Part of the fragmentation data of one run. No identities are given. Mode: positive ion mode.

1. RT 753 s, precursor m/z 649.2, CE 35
{(489.1, 100) / (621.3, 12) / (325.3, 10) / (326.0, 10) / (291.0, 9) / (488.0, 7) / (290.0, 5) / (490.2, 5) / (343.5, 4) / (363.0, 4) / (271.2, 4) / (308.3, 4) / (327.2, 3) / (345.1, 3) / (225.3, 3) / (273.1, 2) / (372.4, 2) / (525.2, 2) / (271.9, 2) / (246.8, 2) / (459.1, 1)}

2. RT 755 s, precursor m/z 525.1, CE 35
{(363.0, 100) / (354.2, 2)}

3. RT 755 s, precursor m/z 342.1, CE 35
{(324.9, 100) / (288.8, 43) / (271.0, 8) / (180.0, 7) / (162.9, 4) / (258.9, 4) / (144.7, 3) / (307.0, 3) / (258.2, 2) / (252.9, 2) / (126.9, 1)}

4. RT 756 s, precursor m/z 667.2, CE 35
{(326.0, 100) / (324.8, 51) / (486.8, 41) / (488.2, 39) / (272.1, 22) / (420.2, 16) / (290.0, 15) / (390.1, 14) / (288.8, 13) / (650.0, 12) / (288.0, 10) / (200.1, 10) / (260.0, 8) / (253.4, 8) / (246.8, 7) / (646.6, 5) / (323.4, 4)}

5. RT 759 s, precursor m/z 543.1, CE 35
{(381.2, 100) / (363.1, 14) / (453.2, 5) / (525.2, 4) / (371.1, 2)}

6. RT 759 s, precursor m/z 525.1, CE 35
{(363.0, 100) / (354.2, 3) / (353.4, 1)}

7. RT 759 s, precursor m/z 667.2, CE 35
{(324.8, 100) / (487.4, 51) / (325.7, 43) / (486.3, 35) / (289.9, 18) / (288.8, 15) / (258.9, 13) / (650.0, 12) / (649.1, 9) / (621.4, 9) / (199.4, 6) / (538.2, 5) / (271.8, 4) / (253.1, 4) / (307.0, 3) / (271.1, 3) / (223.0, 3) / (504.7, 2) / (270.5, 2) / (268.9, 2)}

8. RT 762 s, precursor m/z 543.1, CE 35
{(381.1, 100) / (363.1, 13) / (371.3, 4) / (453.1, 3) / (525.3, 2) / (290.9, 1)}

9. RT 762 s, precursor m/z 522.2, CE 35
{(325.0, 100) / (486.5, 35) / (270.6, 27) / (288.7, 26) / (342.4, 10) / (505.2, 9) / (163.0, 9) / (298.5, 7) / (295.4, 6) / (283.7, 6) / (222.8, 5) / (224.6, 5) / (296.4, 4) / (370.1, 4) / (297.5, 3) / (393.7, 2) / (289.3, 1)}

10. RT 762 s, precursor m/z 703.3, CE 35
{(543.2, 100) / (525.1, 13) / (381.1, 11) / (533.1, 7) / (363.2, 4) / (362.5, 3) / (615.1, 3) / (533.8, 2) / (453.1, 1)}

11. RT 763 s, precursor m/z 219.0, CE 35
{(191.0, 100) / (201.2, 88) / (202.2, 46) / (183.9, 43) / (129.9, 40) / (200.3, 30) / (97.1, 20) / (190.0, 15) / (174.2, 10) / (121.1, 10) / (109.0, 9) / (118.8, 9) / (123.0, 9) / (172.9, 9) / (86.1, 9) / (87.0, 9) / (89.9, 6) / (81.2, 5) / (202.9, 4) / (153.2, 4) / (174.9, 4) / (176.7, 4)}

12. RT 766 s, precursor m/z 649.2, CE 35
{(324.9, 100) / (486.8, 84) / (288.7, 32) / (229.0, 19) / (306.0, 15) / (271.1, 13) / (253.2, 11) / (390.9, 8) / (306.9, 7) / (451.2, 6) / (582.7, 6) / (533.3, 5) / (450.5, 5) / (235.1, 4) / (277.0, 4) / (289.4, 4) / (487.5, 3) / (576.7, 3) / (337.1, 3) / (397.0, 2) / (432.9, 2) / (246.9, 2)}

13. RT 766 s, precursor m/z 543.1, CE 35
{(381.1, 100) / (363.1, 12) / (453.1, 7) / (525.3, 2) / (371.0, 1)}

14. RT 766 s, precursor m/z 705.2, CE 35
{(543.2, 100) / (525.3, 14) / (381.1, 12) / (533.1, 8) / (363.1, 7) / (362.1, 3) / (533.7, 2) / (615.3, 2)}

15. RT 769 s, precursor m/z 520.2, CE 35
{(177.9, 100) / (357.7, 10) / (339.8, 9) / (501.8, 8) / (296.2, 8) / (270.4, 4) / (268.5, 3) / (324.9, 3) / (503.5, 2) / (520.3, 2) / (338.4, 2) / (298.4, 1) / (502.5, 1)}

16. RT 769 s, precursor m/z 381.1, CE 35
{(219.0, 100) / (201.0, 35) / (291.0, 26) / (320.2, 5)}

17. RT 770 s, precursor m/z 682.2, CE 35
{(519.9, 100) / (325.0, 47) / (342.7, 37) / (501.9, 14) / (339.7, 9) / (663.8, 6) / (324.2, 6) / (288.9, 5) / (504.5, 4) / (487.0, 4) / (357.7, 3) / (271.0, 3) / (339.0, 3) / (486.2, 2) / (306.4, 2) / (307.1, 1) / (501.0, 1)}

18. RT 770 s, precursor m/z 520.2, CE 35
{(177.9, 100) / (179.0, 53) / (340.7, 21) / (339.7, 14) / (358.6, 13) / (503.0, 9) / (296.4, 9) / (357.6, 7) / (270.4, 5) / (294.7, 3) / (290.0, 2) / (271.7, 2) / (297.5, 2) / (485.3, 1) / (306.6, 1) / (239.2, 1) / (268.4, 1)}

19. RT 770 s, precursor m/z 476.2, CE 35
{(134.0, 100) / (458.1, 15) / (313.8, 9) / (296.2, 8) / (324.9, 6) / (240.1, 5) / (441.4, 4) / (297.2, 4) / (288.6, 3) / (335.6, 2) / (271.0, 1) / (144.5, 1) / (290.6, 1) / (458.9, 1)}

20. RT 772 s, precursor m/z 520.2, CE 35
{(177.9, 100) / (339.8, 13) / (357.8, 12) / (339.0, 3) / (501.7, 3) / (357.2, 1) / (325.0, 1)}

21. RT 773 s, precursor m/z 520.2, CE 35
{(177.9, 100) / (179.0, 54) / (339.6, 9) / (340.7, 9) / (357.4, 9) / (270.2, 6) / (358.9, 6) / (358.2, 5) / (296.2, 5) / (502.9, 4) / (271.2, 3) / (268.4, 2) / (325.9, 1) / (297.5, 1) / (298.4, 1)}

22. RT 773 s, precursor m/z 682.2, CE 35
{(519.8, 100) / (325.0, 40) / (342.9, 34) / (502.1, 8) / (324.3, 8) / (339.6, 7) / (342.2, 6) / (504.7, 6) / (664.0, 4) / (288.7, 4) / (501.4, 3) / (486.8, 3) / (270.9, 3) / (306.4, 2) / (357.7, 2) / (486.1, 2) / (307.2, 1) / (560.9, 1)}

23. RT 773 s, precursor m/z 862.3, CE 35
{(494.6, 100)}

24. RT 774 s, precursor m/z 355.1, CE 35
{(177.9, 100)}

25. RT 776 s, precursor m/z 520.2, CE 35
{(177.9, 100) / (357.6, 17) / (339.6, 16) / (501.7, 1) / (324.9, 1)}

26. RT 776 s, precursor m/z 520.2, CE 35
{(177.9, 100) / (357.7, 16) / (339.8, 15) / (178.9, 12) / (339.1, 6) / (340.8, 4) / (358.7, 2) / (296.3, 2) / (502.0, 2)}

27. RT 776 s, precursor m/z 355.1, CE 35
{(177.9, 100)}

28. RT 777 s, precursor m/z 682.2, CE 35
{(519.9, 100) / (324.8, 51) / (501.8, 31) / (342.9, 22) / (339.9, 14) / (288.7, 14) / (486.8, 10) / (357.5, 9) / (342.2, 8) / (664.0, 6) / (339.2, 6) / (504.6, 4) / (306.6, 3) / (271.1, 3) / (258.6, 2) / (240.8, 2) / (485.9, 2) / (451.1, 2) / (645.9, 2) / (305.9, 2) / (483.8, 2) / (253.2, 1)}

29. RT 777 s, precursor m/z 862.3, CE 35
{(861.9, 100) / (569.8, 78) / (775.6, 78) / (552.3, 51) / (567.6, 43)}

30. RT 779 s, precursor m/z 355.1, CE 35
{(178.0, 100)}

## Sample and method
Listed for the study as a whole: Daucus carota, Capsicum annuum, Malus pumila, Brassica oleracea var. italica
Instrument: LTQ-FT (Thermo Fisher Scientific)
Run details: tissue: peeled bulb; isolate: KDRI2022_SE62_KP012; organism: Allium cepa
Project: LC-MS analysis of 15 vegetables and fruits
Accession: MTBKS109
